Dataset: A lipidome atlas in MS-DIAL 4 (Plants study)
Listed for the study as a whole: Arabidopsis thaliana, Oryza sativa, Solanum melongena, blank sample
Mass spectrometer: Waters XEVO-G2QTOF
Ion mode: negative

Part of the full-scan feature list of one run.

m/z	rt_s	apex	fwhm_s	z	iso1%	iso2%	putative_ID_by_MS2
206.9720	25	1.4e3	3	-	-	-
146.9387	25	1.4e3	2	-	-	-
178.9778	25	1.2e3	3	-	-	-
146.9362	25	8.2e2	4	-	-	-
180.8396	25	1.1e3	32	-	-	-
176.8433	26	1.7e3	124	-	-	-
191.0545	29	9.1e2	5	-	-	-
219.8456	34	1.2e3	19	-	-	-
255.8241	38	8.6e2	3	-	-	-
221.8418	41	9.5e2	34	-	-	-
623.2926	46	1.6e3	6	1	30	-
219.8469	46	1.3e3	1	-	-	-
682.2946	53	3.1e3	7	-	-	-
779.2835	53	1.7e3	8	-	-	-
665.3043	53	1.3e4	8	1	38	-
683.3006	55	1.0e3	8	1	40	-
655.2761	56	2.1e3	8	-	-	-
619.3000	56	1.9e3	8	-	-	-
667.3114	56	1.5e3	8	-	-	-
144.9232	59	1.0e3	35	-	-	-
109.0401	61	1.2e3	13	-	-	-
531.2830	61	3.7e3	6	-	-	-
257.8220	61	8.5e2	2	-	-	-
178.8418	62	2.4e3	139	-	-	-
521.2559	62	9.2e2	6	-	-	-
491.2544	62	8.0e2	5	-	-	-
180.8398	62	1.1e3	18	-	-	-
532.2862	63	1.3e3	7	-	-	-
577.2717	63	9.9e2	4	-	-	-
255.8233	63	8.3e2	15	-	-	-
219.8464	66	1.0e3	5	-	-	-
144.9240	68	9.9e2	18	-	-	-
219.8476	69	1.1e3	3	-	-	-
257.8175	71	8.3e2	3	-	-	-
773.3317	74	1.2e3	6	-	-	-
735.3831	74	9.8e2	5	-	-	-
721.3682	74	3.1e4	6	1	39	10
675.3645	74	2.5e3	6	-	-	-
738.3580	75	6.8e3	5	1	38	17
711.3376	75	4.8e3	6	1	42	-
835.3466	75	3.9e3	5	1	46	18
775.2860	75	1.4e3	6	1	26	46
759.3941	75	9.1e2	5	1	69	38
562.3179	76	3.4e3	6	1	25	9
789.3533	76	1.5e3	6	-	-	-
724.3759	76	9.5e2	5	-	-	-
180.8418	77	1.1e3	6	-	-	-
595.2909	78	9.6e2	4	-	-	-
475.2708	80	1.2e3	4	-	-	-
474.2631	81	2.6e3	5	1	27	-
257.8220	82	8.2e2	2	-	-	-
507.2748	85	2.2e3	5	1	32	-
255.8221	86	9.2e2	10	-	-	-
581.1853	87	8.1e2	4	-	-	-
481.2594	88	1.5e4	5	1	22	-	LPG 16:1, C22H43O9P [M-H]-
549.2856	90	3.8e3	4	1	31	28
559.3150	91	1.3e4	5	1	35	8
576.3051	91	3.4e3	6	-	-	-
673.2903	91	1.2e3	5	-	-	-
723.3822	92	5.1e3	5	1	42	-
519.2851	92	3.3e3	5	1	28	-
713.3547	92	1.0e3	5	-	-	-
564.3331	94	1.6e4	4	1	27	6	LPC 18:2, C26H50NO7P [M+HCOO]-
447.2530	95	1.6e3	5	1	30	-
483.2745	95	1.3e4	4	1	24	7	LPG 16:0, C22H45O9P [M-H]-
180.8399	95	1.2e3	45	-	-	-
476.2800	98	1.4e4	5	1	29	5	LPE 18:2, C23H44NO7P [M-H]-
576.2036	98	9.8e2	5	1	25	-
666.0627	100	1.2e3	9	-	-	-
255.8243	100	8.6e2	3	-	-	-
699.3836	104	3.5e3	4	-	-	-
257.8215	104	8.7e2	3	-	-	-
700.3889	105	1.2e3	3	-	-	-
689.3554	105	8.3e2	3	-	-	-
257.8220	107	8.5e2	3	-	-	-
561.3297	108	2.3e3	3	1	32	-
485.2843	109	1.5e4	3	1	31	6
257.8171	109	8.7e2	7	-	-	-
109.0406	112	1.7e3	7	-	-	-
540.3330	112	1.2e3	5	1	42	12
566.3485	113	5.3e3	4	1	31	11
452.2818	115	1.0e3	3	-	-	-
592.3427	116	1.5e3	2	-	-	-
257.8208	117	9.2e2	10	-	-	-
608.3311	118	2.3e3	4	1	31	10
581.3109	118	2.0e3	4	1	39	32
725.4144	118	1.2e3	3	1	58	-
591.3407	119	9.7e3	4	1	40	9
705.3196	119	1.5e3	4	1	61	-
219.8454	121	1.6e3	4	-	-	-
547.3156	122	2.8e3	3	1	29	-
255.8221	122	8.6e2	6	-	-	-
548.3272	122	8.7e2	2	1	41	-
655.2040	124	1.2e3	3	-	-	-
221.8423	125	8.5e2	5	-	-	-
610.3750	128	1.9e4	4	1	34	7
600.3478	128	1.1e3	5	1	42	-
662.3365	128	8.1e2	5	1	33	-
493.2956	129	2.0e3	3	1	20	-
255.8238	133	1.1e3	9	-	-	-
257.8180	133	1.1e3	8	-	-	-
197.8087	133	8.0e2	7	-	-	-
144.9230	136	1.3e3	8	-	-	-
660.4257	137	1.1e3	3	-	-	-
257.8220	139	8.1e2	3	-	-	-
770.4520	140	2.0e3	3	1	50	-
743.4140	141	1.2e3	4	-	-	-
868.4284	141	8.8e2	3	-	-	-
753.4462	141	4.2e3	3	1	37	21
867.4279	142	1.1e3	3	-	-	-
676.4226	142	9.1e2	3	-	-	-
378.1500	143	1.8e3	3	1	34	-
396.1169	143	1.2e3	4	-	-	-
180.8390	143	1.1e3	5	-	-	-
277.2176	144	2.4e4	3	1	24	2
158.9753	144	4.0e3	13	-	-	-
377.1430	144	2.2e3	4	-	-	-
438.0635	144	1.0e3	3	1	47	97
257.8191	144	1.0e3	9	-	-	-
765.4401	144	1.0e3	4	1	44	-
765.4554	144	1.2e3	3	-	-	-
645.4185	146	6.7e3	4	1	48	12
635.3888	147	1.6e3	4	1	56	-
662.4101	147	9.3e2	5	1	61	-
662.4017	148	1.3e3	3	1	44	-
636.4231	149	1.8e3	2	1	42	-
746.4657	151	9.7e2	3	1	48	-
652.4260	153	1.4e3	3	1	38	-
575.3459	153	1.8e3	3	-	-	-
637.3865	153	8.2e2	3	-	-	-
635.3919	154	1.7e3	5	-	-	-
646.4214	154	2.3e3	4	-	-	-
219.8450	156	1.1e3	15	-	-	-
851.5212	158	9.9e2	4	1	69	-
255.8245	158	9.7e2	4	-	-	-
784.4784	158	2.3e3	3	1	55	18
867.5171	159	8.2e2	4	-	-	-
101.9313	160	1.1e3	2	-	-	-
824.4838	161	1.8e3	4	1	28	-
813.4535	161	9.1e2	4	-	-	-
279.2332	162	1.5e4	3	1	18	-
807.4937	162	2.8e3	4	1	60	14
379.1594	162	1.0e3	3	-	-	-
823.4915	162	2.0e3	5	-	-	-
797.4616	162	1.3e3	4	-	-	-
176.8430	163	1.5e3	12	-	-	-
967.5628	164	1.3e3	4	1	42	-
645.4187	164	2.1e3	4	-	-	-
1013.5730	164	2.4e3	5	1	65	33
997.5779	165	1.7e3	4	1	58	-
870.5517	167	8.6e2	3	1	29	13
760.4797	169	2.5e3	3	1	42	14
918.5742	169	1.8e3	4	1	55	25
842.5185	170	8.3e2	3	-	-	-
561.3812	171	1.2e3	4	-	-	-
830.5157	172	1.2e3	2	-	-	-
176.8414	172	9.2e2	2	-	-	-
219.8440	174	9.1e2	3	-	-	-
255.2326	175	8.0e3	3	1	20	-
100.9330	175	4.3e3	54	-	-	-
355.1590	175	1.7e3	3	-	-	-
374.1317	175	1.2e3	2	1	28	28
180.8394	175	1.0e3	25	-	-	-
856.5281	176	2.8e3	3	1	47	17
178.8418	176	2.2e3	15	-	-	-
176.8430	176	1.8e3	10	-	-	-
356.1635	176	1.0e3	3	-	-	-
257.8203	176	9.3e2	15	-	-	-
255.8224	176	8.0e2	12	-	-	-
825.4853	177	1.2e3	2	-	-	-
144.9238	177	8.8e2	14	-	-	-
932.5787	178	9.0e2	3	1	41	-
805.5090	178	1.4e3	4	1	59	-
903.4852	178	9.9e2	3	-	-	-
868.5030	179	1.6e3	4	1	38	25
851.5158	179	6.6e3	4	1	74	23
841.4886	179	2.4e3	4	1	47	56
965.4921	179	1.8e3	4	1	55	27
825.4903	180	2.7e3	4	1	46	36
809.4513	180	1.8e3	3	-	-	-
833.5064	180	1.3e3	4	1	47	-
835.5205	181	6.5e3	5	1	49	-
949.5013	181	1.6e3	5	1	68	27
281.2494	181	2.3e3	2	1	26	-
844.5338	182	4.0e3	4	1	40	12
837.5280	182	1.4e3	2	1	43	-
281.2467	182	2.0e3	4	-	-	-
605.4042	182	1.3e3	3	1	44	-
255.8198	182	8.3e2	2	-	-	-
946.6027	183	1.4e3	4	-	-	-
810.5314	185	1.5e3	4	-	-	-
858.5491	187	1.1e4	3	1	51	17
842.5553	187	2.5e3	4	1	42	-
823.4661	187	8.3e2	3	1	55	-
956.5177	187	8.1e2	5	1	56	-
257.8171	189	8.4e2	3	-	-	-
812.5115	189	1.1e3	4	-	-	-
593.4052	190	6.6e3	3	1	44	-
583.3800	190	1.3e3	3	1	39	-
820.5347	190	2.8e3	4	1	38	12
